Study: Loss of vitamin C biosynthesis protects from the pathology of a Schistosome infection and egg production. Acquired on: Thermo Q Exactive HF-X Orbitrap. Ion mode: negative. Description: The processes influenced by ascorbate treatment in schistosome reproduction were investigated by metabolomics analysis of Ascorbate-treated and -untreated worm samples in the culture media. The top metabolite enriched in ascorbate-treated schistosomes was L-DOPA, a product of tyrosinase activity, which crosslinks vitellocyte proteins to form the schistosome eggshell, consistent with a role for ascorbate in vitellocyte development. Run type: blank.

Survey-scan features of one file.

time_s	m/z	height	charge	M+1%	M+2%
297	119.035	1.2e7	-	-	-
299	119.035	1.2e7	-	-	-
299	164.072	1.2e7	1	8	-
299	146.966	1.2e7	-	-	-
303	130.088	6.5e6	-	-	-
305	130.087	1.4e7	-	-	-
305	146.966	1.3e7	-	-	-
306	119.035	1.1e7	-	-	-
306	237.092	1.9e6	-	-	-
309	141.017	1.5e7	-	-	-
309	89.024	1.9e6	-	-	-
312	130.087	2.0e7	1	7	-
314	130.087	2.5e7	1	0	-
314	141.017	1.9e7	-	-	-
314	89.024	1.1e7	-	-	-
314	237.092	3.5e6	-	-	-
314	201.026	2.4e6	1	11	-
314	217.003	2.2e6	-	-	-
314	135.971	1.6e6	-	-	-
316	94.981	1.7e6	-	-	-
317	89.024	1.3e7	-	-	-
320	94.981	4.6e7	-	-	-
320	170.833	1.4e6	-	-	-
321	96.977	2.2e6	-	-	-
324	79.957	1.8e7	-	-	-
324	288.011	2.6e6	1	8	6
324	89.040	1.4e6	-	-	-
325	94.981	2.3e8	1	1	-
326	187.042	3.3e7	1	6	1
326	212.951	7.7e6	1	2	8
326	186.046	7.1e6	1	4	30
326	156.991	2.7e6	-	-	-
326	111.947	2.6e6	-	-	-
326	89.009	1.6e6	-	-	-
327	79.957	3.1e7	-	-	-
328	94.981	3.7e8	1	1	5
328	89.024	1.2e8	1	3	-
328	119.035	1.6e7	-	-	-
328	190.969	1.0e7	1	3	8
328	148.044	2.0e6	-	-	-
329	94.981	3.8e8	1	1	5
329	95.980	2.4e6	-	-	-
329	228.925	2.3e6	-	-	-
330	89.025	7.4e7	1	4	-
333	89.024	4.6e7	-	-	-
333	96.977	1.6e7	-	-	-
334	136.040	3.9e7	1	7	-
334	255.233	1.6e7	1	18	2
334	283.264	1.1e7	1	23	2
335	94.981	2.7e8	-	-	-
335	355.062	3.0e6	1	10	9
335	333.080	2.9e6	1	11	7
336	237.091	8.3e7	-	-	-
340	94.981	4.3e7	-	-	-
340	128.035	2.8e7	-	-	-
340	89.024	2.5e7	-	-	-
340	170.833	4.7e6	-	-	-
340	172.830	2.2e6	-	-	-
342	116.072	4.4e6	-	-	-
342	237.025	2.3e6	1	8	-
342	237.161	1.4e6	1	15	7
343	497.172	6.5e6	1	15	9
343	513.146	2.1e6	1	20	-
344	237.091	2.7e8	1	9	4
344	128.035	3.1e7	1	4	1
344	475.190	8.4e6	1	16	7
344	197.808	2.6e6	-	-	-
344	195.811	2.2e6	-	-	-
344	238.091	1.6e6	-	-	-
344	199.805	1.6e6	-	-	-
344	160.842	1.5e6	-	-	-
345	116.072	5.9e6	1	5	-
346	137.987	3.0e6	-	-	-
346	215.067	2.3e6	1	9	-
347	128.036	1.8e7	-	-	-
347	94.981	9.7e6	-	-	-
347	96.970	4.1e6	-	-	-
347	150.889	1.8e6	-	-	-
347	170.997	1.7e6	-	-	-
350	228.000	5.4e6	1	5	31
350	98.967	1.6e6	-	-	-
350	171.066	1.4e6	1	8	-
351	119.035	8.1e6	-	-	-
351	150.890	2.4e6	-	-	-
352	295.050	5.3e6	1	8	35
352	92.928	4.6e6	-	-	-
352	197.808	4.2e6	-	-	-
352	195.811	3.4e6	-	-	-
352	94.925	3.3e6	-	-	-
352	96.977	3.2e6	-	-	-
352	355.062	2.7e6	-	-	-
352	160.842	1.9e6	-	-	-
352	162.839	1.8e6	-	-	-
352	170.833	1.7e6	-	-	-
353	89.025	1.2e7	-	-	-
354	384.972	2.3e6	-	-	-
354	168.989	1.6e6	-	-	-
356	89.024	1.1e7	-	-	-
358	96.970	4.5e6	-	-	-
359	119.035	7.3e6	-	-	-
359	128.036	5.4e6	-	-	-
360	89.024	8.3e6	-	-	-
360	101.061	2.6e6	-	-	-
361	114.056	3.8e6	-	-	-
365	89.025	5.9e6	-	-	-
365	94.981	3.5e6	-	-	-
365	101.061	2.6e6	-	-	-
366	119.035	8.1e6	-	-	-
367	130.087	1.5e6	-	-	-
369	114.056	7.0e6	-	-	-
372	116.072	6.5e6	1	5	-
372	89.025	4.2e6	-	-	-
372	94.981	1.9e6	-	-	-
376	119.035	9.0e6	-	-	-
377	114.056	8.9e6	1	5	-
379	168.836	1.4e6	-	-	-
383	128.035	5.0e6	-	-	-
383	165.019	4.7e6	-	-	-
383	215.033	2.0e6	-	-	-
384	89.024	3.7e6	-	-	-
384	156.991	1.7e6	-	-	-
386	237.091	1.6e7	1	9	4
386	128.035	5.4e6	-	-	-
391	89.024	2.7e6	-	-	-
393	170.833	5.8e6	-	-	-
393	168.836	4.0e6	-	-	-
393	215.033	3.6e6	-	-	-
393	172.830	3.1e6	-	-	-
394	217.003	2.0e6	-	-	-
397	119.035	1.2e7	1	4	-
398	141.017	1.8e7	1	4	1
398	255.233	1.1e7	-	-	-
398	156.991	4.5e6	1	4	7
398	94.981	4.3e6	-	-	-
398	89.024	3.8e6	1	3	-
398	217.003	3.8e6	1	5	1
398	201.026	3.6e6	1	4	12
398	135.971	1.9e6	-	-	-
398	217.030	1.6e6	1	6	-
400	119.035	1.3e7	1	4	-
401	180.067	3.6e6	1	9	-
408	135.971	2.2e6	-	-	-
414	119.035	8.9e6	-	-	-
417	119.035	1.3e7	-	-	-
418	215.033	1.2e7	-	-	-
418	155.002	9.6e6	-	-	-
418	217.030	3.9e6	-	-	-
421	94.981	4.4e6	-	-	-
421	101.061	1.7e6	-	-	-
422	89.024	3.5e6	-	-	-
423	255.233	1.1e7	-	-	-
423	172.958	3.6e6	-	-	-
423	156.991	3.3e6	-	-	-
424	215.033	4.2e7	-	-	-
424	155.002	1.3e7	-	-	-
424	217.030	1.2e7	-	-	-
424	121.030	6.4e6	-	-	-
424	179.056	3.5e6	-	-	-
424	135.971	2.8e6	-	-	-
425	121.029	7.3e6	-	-	-
425	94.981	3.8e6	-	-	-
429	113.024	1.9e6	-	-	-
432	217.030	1.3e7	-	-	-
432	121.030	1.1e7	-	-	-
432	170.833	8.1e6	-	-	-
432	168.836	5.3e6	-	-	-
432	94.981	4.3e6	-	-	-
432	172.830	3.7e6	-	-	-
432	156.991	3.1e6	-	-	-
432	208.935	1.7e6	-	-	-
432	174.829	1.5e6	-	-	-
432	228.000	1.5e6	-	-	-
433	155.002	1.2e7	-	-	-
438	88.040	2.2e6	-	-	-
439	215.033	4.2e7	1	6	32
439	141.017	1.2e7	-	-	-
439	94.981	3.4e6	-	-	-
440	119.035	1.2e7	-	-	-
441	101.061	2.3e6	1	6	-
443	121.029	1.9e7	-	-	-
443	89.024	3.4e6	1	3	-
444	118.051	5.1e6	1	3	-
444	88.040	4.7e6	1	2	-
444	367.105	2.6e6	1	14	4
444	113.024	2.5e6	1	6	-
444	239.077	2.4e6	1	11	-
445	166.023	6.9e6	-	-	-
445	179.056	4.9e6	1	6	-
445	94.981	2.6e6	-	-	-
447	88.040	4.9e6	1	2	-
448	121.029	2.6e7	1	0	-
451	121.030	3.0e7	-	-	-
451	94.981	3.1e6	-	-	-
452	255.233	1.1e7	-	-	-
454	384.972	1.6e6	1	10	-
455	176.028	2.5e7	1	5	1
455	96.970	3.7e6	-	-	-
455	175.025	2.2e6	-	-	-
456	165.019	2.1e8	1	9	1
456	155.002	1.4e7	-	-	-
